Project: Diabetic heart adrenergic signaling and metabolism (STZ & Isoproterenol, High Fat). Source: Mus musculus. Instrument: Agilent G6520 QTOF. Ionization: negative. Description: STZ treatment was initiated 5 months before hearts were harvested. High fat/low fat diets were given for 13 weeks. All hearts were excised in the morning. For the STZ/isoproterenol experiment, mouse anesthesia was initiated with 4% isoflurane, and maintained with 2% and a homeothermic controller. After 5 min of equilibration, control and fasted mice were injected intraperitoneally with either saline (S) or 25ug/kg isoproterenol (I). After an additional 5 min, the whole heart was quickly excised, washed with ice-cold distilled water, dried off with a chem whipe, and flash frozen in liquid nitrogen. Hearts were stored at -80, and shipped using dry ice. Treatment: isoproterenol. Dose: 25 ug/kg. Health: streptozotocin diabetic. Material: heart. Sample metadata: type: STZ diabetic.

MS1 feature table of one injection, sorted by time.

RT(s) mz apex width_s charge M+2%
148 974.607 2.7e3 6 1 -
148 356.087 2.7e3 9 - -
148 958.579 2.6e3 7 1 -
148 957.568 2.4e3 7 - -
148 918.553 2.4e3 7 1 -
148 124.993 2.1e3 8 - -
148 243.182 1.5e3 6 - -
148 466.293 1.4e3 7 - -
148 944.567 1.4e3 6 - -
148 546.297 1.1e3 9 - -
148 78.953 1.0e3 5 - -
148 916.566 1.0e3 6 - -
149 1081.659 4.5e3 5 1 47
149 618.317 4.3e3 7 1 -
149 634.359 3.9e3 8 1 -
149 241.071 2.7e3 8 - -
149 241.171 2.3e3 6 - -
149 239.152 1.6e3 4 - -
149 334.040 1.2e3 11 - -
149 545.293 9.6e2 10 - -
149 202.096 8.5e2 12 - -
150 431.200 2.5e3 10 1 -
150 493.190 1.5e3 12 - -
150 215.152 1.5e3 7 - -
150 521.218 1.3e3 11 - -
150 597.366 1.3e3 11 - -
151 277.046 3.5e3 29 - -
151 467.176 1.8e3 6 - -
151 129.023 1.1e3 7 - -
152 794.919 1.0e3 7 - -
153 132.992 1.1e3 11 - -
154 187.122 2.6e3 8 - -
154 442.120 1.5e3 10 - -
154 850.479 1.3e3 17 - -
154 116.954 9.8e2 21 - -
155 191.063 1.4e3 22 - -
155 289.046 1.2e3 17 - -
155 894.911 8.8e2 10 - -
156 670.560 1.0e3 24 1 -
156 293.041 8.6e2 16 - -
157 848.471 2.1e3 19 - -
157 794.524 1.2e3 49 - -
157 848.567 1.1e3 26 - -
157 832.483 8.4e2 17 1 101
158 819.581 1.2e3 30 - -
158 519.091 9.4e2 24 1 68
158 444.115 8.5e2 23 - -
159 154.937 1.6e3 25 - -
159 265.028 9.8e2 14 - -
160 258.907 1.2e3 16 - -
160 820.559 1.0e3 15 - -
161 112.043 2.6e3 29 - -
161 172.948 2.1e3 54 - -
161 538.274 1.9e3 11 - -
161 422.214 1.6e3 14 - -
161 411.095 1.0e3 16 - -
161 637.183 8.5e2 52 1 -
162 442.126 1.4e3 5 - -
162 849.473 1.0e3 13 - -
162 836.483 8.8e2 7 - -
162 435.242 8.7e2 8 - -
163 248.960 1.2e3 43 - -
163 606.318 9.4e2 7 - -
164 159.093 1.7e3 14 - -
164 824.480 1.4e3 17 1 -
164 255.076 1.0e3 14 - -
164 301.009 9.7e2 9 - -
165 514.273 3.5e3 10 1 -
165 288.057 9.8e2 16 - -
165 802.529 9.7e2 6 - -
166 168.050 2.5e3 11 - -
166 217.023 1.0e3 7 - -
166 559.306 9.9e2 6 - -
166 560.301 9.7e2 6 - -
166 283.097 9.1e2 5 - -
166 889.512 9.1e2 12 - -
166 233.064 9.0e2 4 - -
167 494.302 2.5e3 30 - -
167 938.961 8.8e2 67 - -
167 301.005 8.4e2 11 - -
168 862.496 2.3e3 17 1 52
168 826.469 1.0e3 20 - -
168 492.293 9.2e2 7 - -
168 208.060 8.5e2 31 - -
169 886.524 2.4e3 19 1 -
169 584.326 1.7e3 12 - -
169 233.061 1.0e3 9 - -
169 289.050 1.0e3 11 - -
171 598.187 3.7e3 12 - -
171 600.198 2.7e3 15 1 -
171 244.054 2.2e3 29 - -
171 640.171 2.0e3 11 1 72
171 1019.573 1.1e3 21 1 -
171 288.150 9.5e2 21 - -
171 1129.465 9.5e2 10 - -
171 465.118 9.0e2 5 - -
171 592.338 8.7e2 69 - -
172 266.076 5.0e3 28 1 -
172 599.208 2.1e3 71 - -
172 326.197 1.3e3 10 - -
172 604.197 1.3e3 12 - -
172 200.045 9.9e2 28 - -
173 578.229 2.5e3 11 1 -
173 560.218 2.4e3 17 - -
173 599.199 2.3e3 8 - -
173 578.316 1.3e3 9 - -
174 329.231 2.6e3 9 1 -
174 271.081 1.2e3 13 - -
174 1091.570 9.5e2 10 - -
174 309.263 8.7e2 14 - -
175 1047.522 2.5e3 9 1 -
175 503.272 2.4e3 17 - -
175 606.258 2.2e3 12 - -
175 110.018 1.5e3 29 - -
175 1087.480 1.4e3 9 1 -
175 523.245 1.3e3 11 - -
175 303.055 1.3e3 20 - -
175 946.480 8.5e2 8 - -
175 309.203 8.4e2 11 - -
176 214.037 2.2e3 13 - -
176 351.205 1.9e3 8 - -
176 179.170 1.1e3 14 - -
176 968.463 1.0e3 7 - -
176 561.219 9.6e2 17 - -
176 1003.543 4.8e3 10 1 -
176 987.548 3.1e3 9 1 -
176 300.184 2.1e3 11 - -
176 504.286 1.9e3 16 - -
176 451.289 1.4e3 5 - -
176 985.534 1.4e3 10 - -
176 479.161 1.3e3 7 - -
176 1009.533 1.1e3 11 1 68
176 964.552 9.0e2 7 - -
177 1001.528 4.9e3 10 1 -
177 558.217 3.2e3 19 1 -
177 989.562 2.6e3 10 1 24
177 520.236 1.8e3 19 - -
177 395.232 1.7e3 5 - -
177 1023.511 1.4e3 12 1 -
178 321.195 4.8e3 10 1 -
178 498.241 4.7e3 13 - -
178 981.556 2.8e3 11 1 -
178 168.979 2.0e3 9 - -
178 483.294 1.7e3 13 - -
178 140.004 1.7e3 17 - -
178 458.246 1.6e3 17 1 -
178 335.207 1.4e3 11 - -
178 999.514 1.4e3 8 1 -
178 439.261 1.4e3 10 - -
179 412.949 4.5e3 8 - -
179 337.189 4.5e3 8 1 -
179 522.244 3.4e3 21 - -
179 977.529 3.0e3 10 1 62
179 298.170 2.5e3 10 - -
179 177.154 2.4e3 11 - -
179 499.251 1.5e3 14 - -
179 327.098 1.5e3 13 - -
179 938.530 1.4e3 20 - -
179 915.549 1.4e3 7 - -
179 506.303 1.2e3 18 1 -
179 434.247 1.2e3 7 - -
179 965.559 1.1e3 11 - -
179 484.271 9.1e2 15 - -
179 448.263 8.5e2 9 - -
180 241.060 4.2e3 13 - -
180 381.220 3.8e3 8 1 -
180 957.560 2.4e3 11 1 -
180 937.540 1.9e3 15 1 95
180 936.541 1.6e3 24 - -
180 941.562 1.4e3 10 1 -
180 469.261 1.4e3 6 - -
180 271.085 1.2e3 18 - -
180 475.244 1.2e3 11 - -
180 929.548 9.2e2 10 - -
181 536.226 4.2e3 14 1 -
181 917.565 2.3e3 12 1 -
181 943.579 1.6e3 9 - -
181 496.224 1.4e3 17 - -
181 490.304 1.2e3 10 - -
181 518.241 1.0e3 7 - -
181 557.304 9.9e2 7 - -
182 534.218 3.2e3 13 1 -
182 323.174 2.4e3 9 - -
182 494.224 2.4e3 16 - -
182 959.574 2.4e3 10 1 -
182 965.966 1.8e3 72 - -
182 953.533 1.5e3 11 1 -
182 958.557 1.3e3 8 - -
182 523.252 1.1e3 17 - -
182 820.561 8.6e2 10 - -
183 367.208 3.3e3 12 - -
183 955.541 2.0e3 12 - -
183 945.595 1.6e3 13 1 37
183 377.218 1.5e3 9 - -
183 913.532 1.4e3 27 - -
183 274.170 1.4e3 11 - -
183 455.256 1.3e3 8 - -
183 931.553 8.3e2 12 - -
184 510.216 3.9e3 14 1 40
184 486.272 1.4e3 16 - -
